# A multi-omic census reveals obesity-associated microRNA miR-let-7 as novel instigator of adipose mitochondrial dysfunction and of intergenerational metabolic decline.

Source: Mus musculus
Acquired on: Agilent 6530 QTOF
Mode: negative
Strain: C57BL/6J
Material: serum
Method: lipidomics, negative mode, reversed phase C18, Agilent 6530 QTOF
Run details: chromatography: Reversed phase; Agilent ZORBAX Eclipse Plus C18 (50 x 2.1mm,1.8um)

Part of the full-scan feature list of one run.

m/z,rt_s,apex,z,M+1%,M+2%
928.835,746,1.2e3,-,-,-
233.030,747,1.7e3,-,-,-
775.011,747,1.5e3,-,-,-
464.137,747,1.5e3,-,-,-
1061.000,747,1.1e3,-,-,-
367.023,747,1.1e3,-,-,-
551.215,748,1.8e3,-,-,-
299.143,748,1.5e3,-,-,-
469.262,748,1.4e3,-,-,-
171.097,748,1.3e3,-,-,-
271.085,748,1.5e3,-,-,-
401.130,748,1.3e3,-,-,-
827.008,748,1.2e3,-,-,-
1119.016,748,1.1e3,-,-,-
423.122,749,1.6e3,-,-,-
241.093,749,1.3e3,-,-,-
139.008,749,1.3e3,-,-,-
384.933,749,1.2e3,-,-,-
226.981,749,1.3e3,-,-,-
269.245,749,1.1e3,-,-,-
423.133,749,1.1e3,-,-,-
195.079,750,1.1e3,-,-,-
480.980,750,1.1e3,-,-,-
365.028,750,2.7e3,-,-,-
325.181,750,1.3e3,-,-,-
633.224,751,1.5e3,-,-,-
195.085,751,1.4e3,-,-,-
226.978,751,1.1e3,-,-,-
219.005,751,1.3e3,-,-,-
253.030,752,2.0e3,-,-,-
282.978,752,1.8e3,-,-,-
663.034,752,1.6e3,-,-,-
353.207,752,1.4e3,-,-,-
403.120,752,1.1e3,-,-,-
1012.985,753,1.1e3,-,-,-
146.970,753,1.5e3,-,-,-
449.013,753,1.4e3,-,-,-
340.120,753,1.2e3,-,-,-
311.166,754,1.7e3,-,-,-
270.090,754,1.2e3,-,-,-
337.229,754,1.1e3,-,-,-
277.181,754,2.3e3,-,-,-
958.977,754,1.7e3,-,-,-
142.115,754,1.3e3,-,-,-
299.143,754,1.3e3,-,-,-
711.017,754,1.2e3,-,-,-
146.967,754,1.2e3,-,-,-
217.161,754,1.1e3,-,-,-
611.010,755,2.0e3,-,-,-
581.040,755,1.9e3,-,-,-
155.028,755,1.6e3,-,-,-
793.012,755,1.2e3,-,-,-
241.094,755,1.3e3,-,-,-
711.011,755,1.2e3,-,-,-
363.245,755,1.1e3,-,-,-
297.084,755,1.1e3,-,-,-
169.060,756,1.3e3,-,-,-
171.098,756,1.2e3,-,-,-
568.992,756,1.1e3,-,-,-
827.013,756,1.1e3,-,-,-
445.988,756,1.1e3,-,-,-
341.109,756,2.0e3,-,-,-
531.007,756,1.7e3,-,-,-
382.132,757,1.4e3,-,-,-
421.157,757,1.2e3,-,-,-
644.975,757,1.1e3,-,-,-
456.026,757,1.1e3,-,-,-
327.109,757,1.1e3,-,-,-
423.125,758,1.5e3,-,-,-
270.086,758,1.2e3,-,-,-
520.958,758,2.2e3,-,-,-
301.007,758,1.5e3,-,-,-
238.998,758,1.3e3,-,-,-
1031.003,758,1.2e3,-,-,-
657.016,758,1.1e3,-,-,-
941.006,758,1.1e3,-,-,-
202.030,759,1.2e3,-,-,-
620.027,759,1.1e3,-,-,-
370.007,759,1.1e3,-,-,-
225.024,760,2.1e3,-,-,-
449.017,760,1.3e3,-,-,-
212.099,760,1.3e3,-,-,-
520.966,761,2.6e3,-,-,-
551.217,761,1.9e3,-,-,-
400.145,761,1.8e3,-,-,-
271.083,761,1.6e3,-,-,-
174.002,761,1.5e3,-,-,-
220.999,761,1.4e3,-,-,-
198.044,761,1.2e3,-,-,-
217.122,761,2.0e3,-,-,-
289.019,761,1.3e3,-,-,-
609.994,761,1.2e3,-,-,-
155.001,762,2.9e3,-,-,-
859.013,762,1.3e3,-,-,-
895.013,762,1.3e3,-,-,-
465.018,762,1.2e3,-,-,-
241.091,762,1.2e3,-,-,-
381.162,762,1.2e3,-,-,-
463.183,762,1.2e3,-,-,-
353.206,762,1.4e3,-,-,-
